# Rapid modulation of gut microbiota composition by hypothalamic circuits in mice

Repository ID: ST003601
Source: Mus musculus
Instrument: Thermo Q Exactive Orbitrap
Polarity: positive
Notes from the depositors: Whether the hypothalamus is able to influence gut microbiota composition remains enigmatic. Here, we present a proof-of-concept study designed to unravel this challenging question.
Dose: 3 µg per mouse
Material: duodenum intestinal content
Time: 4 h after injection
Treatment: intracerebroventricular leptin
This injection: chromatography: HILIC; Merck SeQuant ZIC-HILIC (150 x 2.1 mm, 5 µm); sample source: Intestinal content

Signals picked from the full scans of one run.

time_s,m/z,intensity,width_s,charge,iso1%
112,127.087,2.0e5,23,-,-
112,586.361,1.8e5,13,-,-
115,190.089,2.1e6,13,-,-
115,316.186,1.5e6,16,-,-
115,291.155,1.3e6,10,-,-
115,234.185,1.1e6,16,-,-
115,208.064,9.9e5,10,-,-
115,415.255,8.4e5,23,1,17
115,453.307,8.1e5,13,-,-
115,358.197,7.4e5,13,-,-
115,360.212,6.6e5,17,1,16
115,401.239,6.3e5,13,-,-
115,176.037,5.5e5,16,-,-
115,386.248,5.5e5,13,-,-
115,411.212,5.3e5,13,-,-
115,114.055,5.2e5,13,-,-
115,154.062,4.7e5,13,-,-
115,431.232,4.7e5,13,-,-
115,245.149,4.4e5,16,-,-
115,434.249,4.0e5,16,-,-
115,425.276,3.6e5,16,-,-
115,473.297,3.5e5,20,-,-
115,459.281,3.5e5,13,-,-
115,572.310,3.4e5,13,-,-
115,142.123,3.4e5,20,-,-
115,224.076,3.3e5,17,-,-
115,501.291,3.2e5,16,-,-
115,372.213,3.2e5,33,-,-
115,433.211,3.0e5,10,-,-
115,247.129,2.8e5,20,-,-
115,290.142,2.8e5,20,-,-
115,390.169,2.4e5,30,-,-
115,272.131,1.9e5,17,-,-
115,471.281,1.8e5,23,-,-
115,362.137,1.6e5,10,-,-
115,277.119,1.5e5,20,-,-
115,334.176,1.5e5,16,-,-
115,405.180,1.4e5,13,-,-
115,485.297,1.2e5,30,-,-
115,214.107,1.1e5,13,-,-
115,81.042,9.6e4,82,-,-
115,231.170,9.3e4,59,-,-
115,91.058,9.1e4,163,-,-
115,419.196,8.3e4,33,-,-
115,245.186,8.0e4,36,-,-
115,314.171,5.4e4,13,-,-
118,286.176,2.1e6,13,-,-
118,340.223,1.7e6,13,1,14
118,518.264,1.0e6,10,-,-
118,413.239,6.5e5,13,-,-
118,259.165,4.5e5,13,-,-
118,528.338,3.3e5,13,-,-
118,476.306,2.8e5,13,-,-
118,83.041,2.2e5,33,-,-
118,177.164,2.0e5,16,-,-
118,501.335,1.7e5,10,-,-
118,195.174,1.5e5,20,-,-
118,166.123,1.3e5,20,-,-
118,463.221,1.1e5,16,-,-
118,141.113,9.5e4,62,-,-
118,241.154,8.3e4,23,-,-
118,126.055,5.3e4,26,-,-
121,429.270,1.4e6,20,1,22
121,344.218,1.2e6,13,-,-
121,417.234,1.1e6,13,-,-
121,471.263,4.7e5,26,-,-
121,123.085,2.9e5,20,-,-
121,172.097,2.8e5,13,-,-
121,173.128,2.5e5,13,-,-
121,512.343,2.2e5,36,-,-
121,526.269,2.0e5,16,-,-
121,486.289,1.8e5,20,-,-
121,614.317,1.8e5,17,-,-
121,555.349,1.4e5,26,-,-
121,502.287,1.1e5,20,-,-
121,504.248,6.7e4,13,-,-
121,131.118,5.0e4,66,-,-
125,497.358,1.8e6,13,-,-
125,425.239,1.7e6,13,1,20
125,332.164,1.1e6,20,1,14
125,461.272,9.3e5,10,-,-
125,480.332,8.5e5,13,1,26
125,844.686,7.2e5,13,1,58
125,669.415,6.3e5,13,1,42
125,190.107,5.9e5,13,-,-
125,371.228,5.1e5,26,-,-
125,185.128,4.6e5,13,-,-
125,302.171,4.4e5,13,-,-
125,213.123,3.5e5,16,-,-
125,399.224,3.4e5,13,-,-
125,510.328,3.3e5,13,-,-
125,472.222,3.1e5,13,-,-
125,118.050,3.1e5,10,-,-
125,342.202,2.8e5,16,-,-
125,455.286,2.4e5,20,-,-
125,320.160,2.2e5,16,-,-
125,170.081,2.1e5,13,-,-
125,818.670,2.0e5,13,1,40
125,293.149,2.0e5,20,-,-
125,483.343,1.8e5,10,-,-
125,155.118,1.7e5,36,-,-
125,816.655,1.6e5,10,-,-
125,491.252,1.1e5,30,-,-
125,488.253,7.4e4,36,-,-
125,100.039,6.9e4,66,-,-
125,155.081,5.7e4,43,-,-
125,515.286,5.1e4,17,-,-
125,832.685,4.9e4,13,-,-
125,114.062,4.9e4,52,-,-
125,140.071,4.6e4,26,-,-
125,97.076,4.5e4,56,-,-
128,408.293,1.6e6,13,1,24
128,441.270,1.3e6,13,-,-
128,183.113,8.4e5,13,-,-
128,164.074,5.1e5,13,-,-
128,595.381,5.0e5,13,-,-
128,479.196,3.0e5,13,-,-
128,387.223,1.8e5,17,-,-
128,552.375,1.7e5,13,-,-
128,790.640,1.5e5,13,-,-
128,349.208,4.3e4,23,-,-
131,278.211,1.5e6,13,1,16
131,526.323,1.0e6,17,1,27
131,884.543,6.3e5,13,1,57
131,402.169,4.3e5,10,-,-
131,364.186,3.4e5,20,-,-
131,447.260,2.9e5,20,-,-
131,389.185,2.7e5,13,-,-
131,762.608,2.3e5,13,-,-
131,544.314,1.7e5,39,-,-
131,650.389,1.6e5,20,-,-
131,139.112,1.3e5,26,-,-
131,459.225,1.3e5,20,-,-
131,520.333,1.2e5,17,-,-
131,169.097,9.8e4,88,-,-
131,860.542,6.8e4,13,-,-
131,385.272,6.6e4,16,-,-
135,274.139,2.0e6,13,1,11
135,597.306,1.6e6,20,1,29
135,734.577,1.3e6,13,1,46
135,474.238,7.3e5,13,-,-
135,348.192,3.5e5,20,-,-
135,526.358,2.6e5,13,-,-
135,583.381,1.3e5,20,-,-
135,419.228,8.2e4,30,-,-
138,361.196,7.6e5,13,-,-
138,320.127,6.1e5,13,-,-
138,332.181,3.7e5,20,1,20
138,443.232,3.1e5,17,-,-
138,141.102,2.7e5,33,-,-
138,329.153,2.3e5,13,-,-
138,344.181,2.1e5,16,-,-
138,433.244,2.1e5,13,-,-
138,358.179,1.6e5,13,-,-
138,394.197,1.5e5,20,-,-
138,534.346,8.5e4,20,-,-
138,158.096,7.4e4,36,-,-
141,496.313,1.9e6,13,1,26
141,415.255,7.6e5,16,1,21
141,435.190,6.0e5,10,-,-
141,217.118,5.1e5,17,-,-
141,455.250,1.7e5,20,-,-
141,243.170,1.5e5,23,-,-
141,189.123,1.3e5,13,-,-
141,477.236,1.0e5,13,-,-
141,282.119,9.0e4,26,-,-
141,542.318,7.7e4,20,-,-
141,556.333,7.5e4,29,-,-
141,199.108,4.8e4,36,-,-
141,95.057,4.6e4,33,-,-
144,357.213,1.5e6,26,1,15
144,358.197,1.2e6,13,-,-
144,248.114,8.0e5,13,-,-
144,836.543,7.4e5,16,1,51
144,445.265,6.7e5,13,1,20
144,258.145,5.2e5,16,-,-
144,335.181,4.5e5,13,-,-
144,838.557,3.3e5,16,1,43
144,392.191,2.5e5,13,-,-
144,468.281,2.4e5,16,-,-
144,360.212,2.1e5,16,-,-
144,450.270,2.0e5,23,-,-
144,514.284,2.0e5,56,-,-
144,348.158,1.9e5,10,-,-
144,264.144,1.7e5,16,-,-
144,514.323,1.4e5,62,-,-
144,366.176,1.3e5,17,-,-
144,83.065,1.2e5,42,-,-
144,257.092,1.1e5,36,-,-
144,448.253,1.0e5,20,-,-
144,374.163,7.1e4,20,-,-
144,152.082,4.9e4,36,-,-
148,130.086,1.7e6,45,-,-
148,359.192,1.5e6,13,1,14
148,405.169,7.3e5,13,-,-
148,486.292,4.5e5,13,-,-
148,376.219,3.9e5,13,-,-
148,304.132,2.7e5,13,-,-
148,374.191,2.6e5,16,-,-
148,180.088,2.5e5,16,-,-
